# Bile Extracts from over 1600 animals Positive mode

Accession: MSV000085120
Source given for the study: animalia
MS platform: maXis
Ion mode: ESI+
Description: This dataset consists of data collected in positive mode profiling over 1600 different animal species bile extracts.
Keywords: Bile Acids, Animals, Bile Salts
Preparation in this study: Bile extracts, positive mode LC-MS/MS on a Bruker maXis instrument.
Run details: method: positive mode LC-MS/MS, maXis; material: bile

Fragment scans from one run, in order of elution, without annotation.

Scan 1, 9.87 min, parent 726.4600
685.433=100,
686.437=47,
687.444=12,
226.952=4

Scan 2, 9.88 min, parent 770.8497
226.952=100,
158.965=21,
362.926=19,
430.905=8,
294.943=4,
200.953=4,
227.964=4,
498.908=2

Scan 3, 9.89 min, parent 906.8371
226.951=100,
362.924=42,
430.910=40,
158.964=14,
294.940=13,
498.905=9,
431.921=7,
498.842=7,
354.884=5,
227.957=4,
336.932=4,
226.910=4,
363.911=4,
773.679=4,
567.259=4,
566.897=4,
903.795=4,
601.465=4

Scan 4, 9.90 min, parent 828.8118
226.953=100,
216.922=54,
158.966=20,
352.901=19,
218.924=18,
362.929=14,
420.888=14,
825.656=13,
294.930=12,
826.678=11,
430.903=10,
597.469=10,
216.879=9,
354.857=8,
284.913=7,
148.087=7,
354.887=7,
200.943=7

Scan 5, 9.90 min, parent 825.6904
226.953=100,
216.925=48,
200.952=19,
352.901=17,
158.964=17,
226.913=13,
352.872=12,
420.881=10,
294.942=9,
362.926=9,
597.458=9,
270.981=8,
687.455=8,
284.908=8,
336.935=8,
218.918=8,
571.455=7,
543.441=7

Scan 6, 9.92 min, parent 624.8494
622.030=100,
226.955=45,
540.006=33,
216.923=33,
623.025=23,
158.966=16,
200.955=10,
226.916=10,
478.005=9,
340.362=9,
413.987=8,
218.919=8,
352.898=8,
455.984=7,
134.999=6,
475.972=6,
351.971=4,
558.018=4

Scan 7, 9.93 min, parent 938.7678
226.953=100,
362.928=36,
158.968=21,
935.778=15,
394.889=13,
336.935=12,
799.675=12,
200.959=11,
462.880=10,
498.905=9,
326.892=9,
430.895=8,
278.190=8,
270.969=7,
95.085=7,
396.882=7,
664.844=6,
294.945=6

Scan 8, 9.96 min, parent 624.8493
622.032=100,
226.953=33,
623.026=20,
540.012=16,
216.928=15,
622.991=13,
216.902=9,
158.963=9,
200.945=8,
415.957=8,
218.917=7,
393.965=7,
340.356=6,
477.972=6,
227.953=6,
558.017=5,
341.367=5,
621.912=5

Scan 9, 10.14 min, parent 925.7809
925.780=100,
226.954=54,
158.965=30,
321.237=16,
362.915=15,
923.750=15,
310.933=14,
216.922=11,
923.700=10,
643.500=10,
243.936=9,
616.491=9,
447.901=9,
377.304=8,
641.498=8,
270.982=8,
146.966=7,
176.067=7

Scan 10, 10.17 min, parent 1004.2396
226.950=100,
158.966=31,
1004.252=25,
430.910=22,
362.927=11,
799.644=11,
498.907=9,
200.958=9,
227.964=7,
216.928=7,
852.724=7,
227.124=6,
430.865=6,
301.207=5,
362.814=5,
530.846=5

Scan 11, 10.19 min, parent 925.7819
925.792=100,
226.954=45,
200.951=21,
321.244=18,
923.765=16,
923.727=15,
362.920=14,
158.966=11,
352.896=9,
336.927=9,
420.885=8,
669.471=8,
270.980=8,
310.923=8,
921.699=7,
216.927=7,
294.939=7,
489.231=7

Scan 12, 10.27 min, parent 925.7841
226.955=100,
923.771=76,
923.723=57,
643.529=29,
243.948=28,
377.303=22,
216.914=20,
642.446=19,
577.513=19,
350.270=19,
349.276=18,
362.934=18,
641.513=17,
799.678=16,
641.449=16,
321.233=16,
523.451=16,
446.891=15

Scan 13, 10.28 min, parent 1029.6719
226.951=100,
158.963=45,
362.926=11,
420.883=10,
488.864=10,
825.701=10,
352.911=8,
1027.850=7,
200.957=6,
692.828=6,
430.894=6,
556.869=5,
404.909=5,
253.088=5,
174.944=5,
362.895=5,
159.933=5,
213.147=4

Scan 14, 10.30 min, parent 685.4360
685.437=100,
226.956=9,
158.962=8,
208.886=4,
617.544=4,
216.918=4,
249.056=4,
336.862=4,
217.090=4,
299.075=4,
396.886=4,
349.045=4,
380.885=3,
180.059=3

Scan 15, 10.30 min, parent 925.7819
925.770=100,
923.777=35,
226.951=29,
158.965=14,
321.243=14,
643.520=11,
349.265=11,
430.914=10,
923.668=10,
641.503=9,
799.667=9,
923.587=8,
228.961=7,
669.502=7,
378.915=6,
216.929=6,
362.926=6,
242.944=6

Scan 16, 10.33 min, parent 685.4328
685.429=100,
226.945=11,
218.921=8,
216.924=7,
294.936=7,
216.902=4,
243.934=4

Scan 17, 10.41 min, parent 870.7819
226.953=100,
800.673=27,
362.917=24,
799.670=17,
158.969=16,
430.917=16,
394.888=8,
336.926=8,
326.907=8,
294.946=8,
200.958=7,
200.937=7,
216.910=6,
534.951=6,
225.118=6,
543.437=6,
207.114=6,
137.003=5

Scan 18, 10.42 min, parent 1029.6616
226.952=100,
158.965=53,
200.955=14,
430.926=13,
420.890=13,
362.926=9,
352.902=9,
430.891=8,
227.956=8,
271.982=8,
216.929=7,
336.906=7,
135.013=6,
825.697=6,
228.952=6,
443.000=6,
351.990=5,
575.737=5

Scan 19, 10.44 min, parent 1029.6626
226.951=100,
158.965=67,
352.894=22,
158.946=19,
825.697=14,
227.959=13,
362.935=13,
420.886=11,
430.918=10,
1025.791=9,
365.092=9,
294.936=6,
228.956=6,
454.944=6,
488.875=6,
447.914=6,
1025.858=6,
488.844=6

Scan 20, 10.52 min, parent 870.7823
226.951=100,
294.942=18,
362.929=16,
430.907=15,
800.668=13,
799.672=13,
336.928=11,
158.965=9,
259.922=8,
498.912=7,
216.920=7,
362.892=7,
566.878=7,
270.978=7,
801.702=7,
200.955=6,
359.183=6,
347.201=6

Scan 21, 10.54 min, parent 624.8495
622.029=100,
226.950=26,
540.008=19,
622.998=16,
216.922=16,
623.037=12,
477.974=11,
158.960=10,
413.986=9,
540.988=7,
227.962=5,
329.965=5,
475.974=5,
292.930=5,
621.879=5,
218.921=5,
289.941=5,
393.975=5

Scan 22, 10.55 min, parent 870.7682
226.954=100,
430.918=27,
200.955=13,
294.923=13,
362.926=10,
498.903=10,
328.903=9,
799.687=8,
226.900=8,
800.683=8,
158.964=8,
799.600=7,
615.484=7,
799.499=6,
430.833=6,
255.978=6,
420.883=6,
270.981=6

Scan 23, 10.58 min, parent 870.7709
226.953=100,
362.923=33,
158.962=19,
430.904=18,
200.952=17,
270.978=15,
799.673=12,
800.691=11,
294.938=9,
472.911=8,
404.907=8,
336.922=8,
566.909=6,
643.515=6,
192.923=6,
268.954=6,
799.605=6,
692.874=5

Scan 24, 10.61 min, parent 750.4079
709.381=100,
711.376=55,
226.951=40,
710.391=37,
712.378=24,
158.967=18,
709.248=13,
216.922=12,
270.969=11,
693.385=7,
331.170=6,
226.905=6,
275.137=6,
693.342=6,
270.925=5,
202.989=5,
345.167=5,
175.038=5

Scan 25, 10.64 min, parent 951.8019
951.789=100,
226.951=55,
949.770=31,
200.954=25,
336.935=18,
270.979=13,
472.902=13,
321.234=12,
430.901=11,
294.938=11,
404.911=11,
336.899=11,
653.539=11,
540.881=11,
474.945=10,
322.239=10,
669.546=10,
667.547=10

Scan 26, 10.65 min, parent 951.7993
951.794=100,
226.951=45,
949.775=28,
336.927=26,
200.953=20,
270.973=20,
347.252=14,
669.536=13,
362.931=13,
321.235=13,
349.266=12,
404.920=10,
641.523=9,
375.276=9,
95.090=8,
472.860=7,
158.967=7,
645.465=6

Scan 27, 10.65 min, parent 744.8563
200.952=100,
226.953=27,
336.915=22,
270.978=18,
226.918=8,
135.000=8,
268.935=7,
404.894=7,
158.957=6,
675.561=5,
294.931=5,
268.981=5,
362.893=4,
435.357=4,
273.080=4,
296.959=4,
212.950=4

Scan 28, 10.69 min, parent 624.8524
622.029=100,
226.952=39,
216.920=27,
540.001=23,
158.966=22,
623.027=22,
477.991=13,
200.952=12,
558.013=8,
415.976=8,
622.981=8,
455.986=7,
218.924=7,
393.978=6,
331.829=6,
413.968=6,
169.947=5,
340.342=5

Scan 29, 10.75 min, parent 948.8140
226.951=100,
472.886=53,
336.937=49,
200.955=43,
336.918=42,
362.925=27,
404.916=27,
641.512=25,
406.952=24,
226.910=22,
653.547=20,
270.980=20,
540.880=19,
669.542=17,
218.914=17,
404.891=16,
877.736=16,
946.760=16

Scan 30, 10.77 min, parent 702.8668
226.952=100,
158.965=30,
294.940=11,
362.928=8,
430.917=4,
228.953=2

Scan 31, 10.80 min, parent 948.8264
226.954=100,
404.909=92,
200.952=83,
321.246=64,
336.908=44,
319.219=36,
667.541=33,
540.880=31,
270.969=29,
472.901=28,
406.931=27,
347.254=24,
158.965=23,
641.516=22,
608.835=20,
268.951=20,
669.542=20,
668.531=20

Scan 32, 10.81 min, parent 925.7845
925.778=100,
923.766=72,
226.950=25,
321.232=12,
641.484=10,
347.244=9,
643.525=9,
923.637=8,
319.228=8,
319.207=8,
158.965=7,
375.288=7,
336.918=7,
349.264=6,
615.508=6,
642.535=5,
667.523=5,
200.950=4

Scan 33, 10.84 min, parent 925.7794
925.774=100,
923.764=59,
226.951=31,
321.240=27,
641.497=12,
319.228=10,
347.248=10,
923.640=9,
923.567=8,
447.897=7,
293.209=6,
669.541=6,
642.517=6,
243.934=6,
349.263=6,
362.927=6,
641.441=6,
312.042=6

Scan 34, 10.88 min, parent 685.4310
685.432=100,
226.950=15,
276.946=8,
158.962=6,
149.024=5,
313.896=5,
479.231=5,
347.199=5,
612.978=5

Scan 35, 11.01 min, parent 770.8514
226.950=100,
362.923=18,
158.965=16,
294.940=14,
430.910=11,
227.948=4

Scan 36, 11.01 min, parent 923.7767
923.763=100,
226.948=37,
641.518=13,
347.253=13,
321.238=13,
447.895=10,
362.929=9,
853.693=8,
319.226=8,
642.523=7,
200.953=7,
852.709=7,
349.280=6,
921.739=5,
243.930=5,
669.542=5,
320.225=4,
322.255=4

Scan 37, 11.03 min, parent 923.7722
923.767=100,
321.237=22,
226.954=21,
641.514=11,
243.938=10,
319.232=8,
362.940=8,
320.222=7,
347.259=7,
642.484=6,
319.203=6,
347.227=5,
322.248=5,
853.718=5,
670.529=5,
615.502=5,
349.248=4,
242.934=4

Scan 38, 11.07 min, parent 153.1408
153.141=100,
125.111=17,
110.080=5

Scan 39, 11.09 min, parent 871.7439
226.952=100,
871.737=67,
158.963=25,
430.913=18,
321.240=16,
362.923=11,
227.943=10,
294.951=10,
615.492=10,
615.458=9,
498.837=8,
226.899=7,
243.942=7,
498.894=7,
616.520=6,
800.690=6,
307.182=6,
387.989=6

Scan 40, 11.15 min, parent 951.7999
951.810=100,
949.792=49,
226.951=33,
319.224=20,
270.974=19,
321.246=13,
336.926=11,
200.954=10,
474.929=7,
653.561=7,
404.927=7,
430.918=7,
472.896=7,
347.249=6,
291.196=6,
362.925=6,
602.538=6,
641.502=6

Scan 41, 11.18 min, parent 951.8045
951.803=100,
949.791=67,
226.957=28,
200.953=24,
319.223=14,
474.938=14,
362.930=13,
336.931=12,
669.538=12,
404.913=11,
270.983=10,
406.945=9,
320.237=9,
949.657=8,
338.969=8,
641.504=8,
319.174=8,
949.708=8

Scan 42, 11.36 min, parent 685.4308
685.434=100,
226.950=13,
140.975=6,
158.960=6,
167.064=6,
244.999=6,
243.930=5,
631.618=5,
230.005=5

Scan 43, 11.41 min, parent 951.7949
951.797=100,
949.798=40,
270.981=25,
226.956=22,
319.227=14,
472.897=14,
639.514=12,
200.955=12,
336.924=10,
362.917=10,
667.531=9,
200.936=9,
158.959=9,
641.494=8,
406.953=8,
404.915=8,
669.547=7,
474.918=7

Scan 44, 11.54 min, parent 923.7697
923.774=100,
226.952=69,
319.225=26,
321.240=22,
158.962=16,
852.729=15,
319.183=14,
613.464=14,
639.499=13,
294.935=11,
176.062=10,
614.493=10,
243.939=10,
447.898=10,
362.929=9,
641.509=9,
430.907=9,
851.726=8

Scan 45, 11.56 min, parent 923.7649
923.768=100,
226.949=60,
319.220=33,
641.513=22,
321.241=21,
226.919=19,
362.913=12,
430.887=11,
311.015=10,
226.879=10,
270.960=10,
294.938=9,
447.907=9,
499.905=9,
613.456=8,
642.532=8,
852.685=8,
312.032=8

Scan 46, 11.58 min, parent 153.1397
153.140=100,
111.093=10,
98.084=10,
125.105=8,
97.076=6,
96.049=6

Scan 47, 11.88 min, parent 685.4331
685.423=100,
226.949=18,
158.961=11,
140.976=6,
412.412=6,
275.966=6,
275.944=6,
529.835=5,
279.091=5,
190.960=5

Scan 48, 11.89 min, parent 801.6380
226.952=100,
801.634=44,
433.290=30,
294.935=22,
430.892=15,
369.238=13,
362.931=12,
158.970=11,
370.237=10,
401.261=8,
463.198=7,
433.232=7,
325.210=7,
227.956=6,
498.896=6,
343.917=6,
270.958=5,
200.960=5

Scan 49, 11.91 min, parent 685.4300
685.427=100,
226.941=19,
158.959=8,
158.939=5,
617.504=5,
193.007=4,
155.973=4

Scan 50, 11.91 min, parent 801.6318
226.951=100,
362.930=23,
801.641=23,
158.963=17,
369.228=14,
433.283=11,
227.951=8,
430.911=7,
294.929=7,
401.247=6,
226.887=6,
255.977=5,
430.878=5,
527.061=4,
433.207=4,
434.288=4,
667.569=4,
392.882=4

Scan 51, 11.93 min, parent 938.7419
226.947=100,
430.897=30,
362.921=20,
294.933=20,
498.899=13,
227.953=9,
158.964=8,
226.887=8,
391.206=8,
667.551=8,
669.555=7,
634.811=6,
406.822=6,
430.824=6,
496.386=6,
935.781=6,
528.882=6,
801.645=6

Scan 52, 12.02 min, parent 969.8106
226.948=100,
362.922=33,
158.964=32,
430.910=30,
498.900=21,
294.935=16,
270.978=15,
969.807=8,
362.837=8,
200.958=8,
966.828=7,
447.916=7,
965.821=7,
715.586=6,
965.668=6,
490.876=6,
814.628=6,
363.931=6

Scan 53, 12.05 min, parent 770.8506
226.952=100,
158.967=20,
362.928=14,
430.916=9,
294.940=6,
227.955=5

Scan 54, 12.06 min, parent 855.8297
226.950=100,
158.968=22,
447.910=17,
243.931=15,
362.929=10,
430.907=9,
294.947=9,
379.918=6,
311.914=6,
336.920=6,
853.635=5,
583.870=5,
853.531=5,
270.945=5,
651.872=5,
200.957=4,
310.882=4,
585.896=4

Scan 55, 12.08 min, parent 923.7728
226.949=100,
158.965=37,
923.786=36,
243.942=30,
200.959=21,
430.915=20,
447.895=19,
362.914=19,
216.926=14,
641.502=13,
311.928=11,
379.904=11,
319.225=10,
515.900=9,
176.067=8,
431.915=8,
336.948=8,
314.999=8

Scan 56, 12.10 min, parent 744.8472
200.951=100,
226.949=30,
336.921=21,
158.961=15,
270.977=11,
472.872=5,
337.936=4,
404.922=4,
269.009=4,
268.966=4,
406.929=4,
430.937=4,
135.007=4,
316.973=3,
184.065=3,
373.247=3,
222.887=3,
282.183=3

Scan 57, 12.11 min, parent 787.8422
226.950=100,
158.966=23,
243.945=20,
294.937=14,
200.954=13,
362.928=10,
244.972=8,
311.929=7,
184.078=7,
430.897=6,
227.958=6,
175.958=5,
107.973=5,
336.930=5,
311.030=4,
378.902=4,
433.898=4,
517.949=4

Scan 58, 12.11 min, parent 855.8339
226.951=100,
158.964=31,
243.936=19,
362.925=18,
200.950=16,
294.939=15,
447.895=13,
226.909=13,
430.902=11,
310.911=9,
311.934=9,
378.913=8,
515.887=8,
336.894=8,
379.923=8,
244.961=7,
446.897=7,
263.978=6

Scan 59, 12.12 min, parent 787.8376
226.951=100,
158.966=39,
243.935=28,
184.078=20,
200.956=19,
362.929=15,
174.961=14,
447.907=12,
242.945=10,
311.926=10,
380.957=10,
336.925=9,
294.934=9,
310.933=9,
227.953=8,
270.985=8,
226.899=7,
380.904=6

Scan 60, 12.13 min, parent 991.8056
226.953=100,
243.946=28,
430.908=23,
447.907=23,
379.910=20,
362.930=18,
294.940=17,
158.967=17,
447.880=13,
227.958=11,
362.889=11,
310.931=11,
216.928=9,
336.920=9,
311.928=8,
200.948=8,
378.915=8,
515.895=7

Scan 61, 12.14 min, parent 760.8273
226.950=100,
200.947=66,
184.076=45,
216.921=44,
158.960=32,
336.926=23,
354.900=13,
294.931=13,
218.913=13,
421.889=13,
354.981=10,
420.889=9,
352.884=9,
285.920=8,
758.375=7,
195.093=7,
270.993=7,
455.883=6

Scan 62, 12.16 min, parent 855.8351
226.953=100,
243.942=38,
447.887=20,
200.949=19,
310.932=19,
446.897=15,
362.921=15,
158.967=14,
226.920=14,
336.921=10,
430.904=8,
378.895=7,
227.960=7,
174.959=6,
311.914=6,
514.894=6,
320.860=5,
242.938=5

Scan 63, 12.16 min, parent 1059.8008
226.948=100,
243.944=30,
362.924=24,
200.952=23,
447.902=16,
158.966=14,
430.902=13,
294.936=13,
311.927=13,
583.859=11,
582.858=10,
447.861=10,
379.921=9,
515.902=8,
446.914=8,
378.892=7,
310.927=7,
505.863=7

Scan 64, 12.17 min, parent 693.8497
226.951=100,
200.952=67,
216.923=51,
158.962=26,
218.919=17,
336.912=12,
294.939=9,
200.921=8,
243.946=8,
362.931=8,
420.745=6,
486.872=6,
226.897=6,
353.889=5

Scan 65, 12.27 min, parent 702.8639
226.951=100,
158.965=22,
362.925=11,
430.911=5,
294.935=4,
227.956=3

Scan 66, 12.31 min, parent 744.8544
200.953=100,
336.928=29,
226.953=21,
158.964=11,
404.913=7,
184.076=4,
336.879=4,
337.934=4,
201.956=4,
378.919=4,
582.881=3,
446.910=3,
268.936=3,
174.947=2,
310.929=2,
514.846=2,
202.961=2

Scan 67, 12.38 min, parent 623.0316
540.007=100,
623.036=72,
477.988=33,
393.972=29,
475.991=28,
558.017=17,
415.967=16,
539.941=14,
541.000=14,
331.958=14,
455.993=13,
413.975=11,
289.942=9,
457.992=8,
351.960=8,
478.979=7,
290.927=7,
291.946=6

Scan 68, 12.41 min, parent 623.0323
540.011=100,
623.036=77,
477.990=38,
558.018=27,
393.968=20,
415.975=18,
475.999=18,
455.990=17,
413.973=17,
331.956=13,
541.003=10,
291.938=9,
351.956=8,
333.958=8,
290.916=8,
289.931=7,
416.945=6,
539.877=6

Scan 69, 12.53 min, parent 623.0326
540.008=100,
623.033=86,
477.988=50,
558.016=34,
475.997=27,
393.972=23,
455.987=18,
413.978=17,
331.957=15,
415.978=15,
541.010=13,
351.962=12,
289.939=11,
559.028=8,
457.978=7,
291.944=6,
269.936=6,
353.947=5

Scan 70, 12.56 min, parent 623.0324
540.007=100,
623.033=94,
477.988=35,
558.014=28,
393.972=27,
475.996=26,
455.986=22,
413.975=18,
415.973=15,
541.010=14,
331.952=12,
351.962=8,
289.940=8,
457.985=7,
290.928=7,
353.955=6,
395.963=6,
291.942=6

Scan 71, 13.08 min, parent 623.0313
540.006=100,
623.032=91,
477.989=41,
558.017=40,
393.969=27,
475.995=23,
455.988=23,
331.955=16,
413.977=16,
415.973=14,
541.012=13,
351.960=10,
457.986=7,
289.944=7,
478.983=7,
395.968=6,
353.955=5,
290.927=5

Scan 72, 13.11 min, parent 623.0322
540.006=100,
623.032=87,
477.990=38,
558.017=35,
393.968=27,
475.993=22,
455.987=18,
331.953=15,
413.976=15,
415.971=14,
351.960=11,
541.000=10,
457.985=8,
289.943=7,
373.963=6,
349.966=6,
287.943=5,
291.944=5

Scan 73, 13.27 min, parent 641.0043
602.016=100,
601.882=34,
601.912=32,
622.016=30,
363.038=27,
571.905=23,
418.457=21

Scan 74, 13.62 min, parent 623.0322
623.034=100,
540.007=98,
477.991=42,
558.018=37,
393.973=28,
475.997=23,
455.986=23,
541.007=15,
413.979=14,
415.974=13,
331.953=11,
351.962=9,
289.944=8,
353.959=7,
290.930=6,
457.984=6,
269.934=5,
287.949=5

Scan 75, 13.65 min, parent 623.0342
540.007=100,
623.033=89,
477.989=36,
558.019=32,
393.970=21,
455.987=20,
475.995=19,
413.978=19,
415.972=16,
331.953=14,
541.012=12,
289.944=7,
351.960=7,
457.983=6,
353.952=6,
478.982=5,
373.971=5,
352.944=5

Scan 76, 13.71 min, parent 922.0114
922.016=100,
644.014=8,
291.154=6,
789.994=6
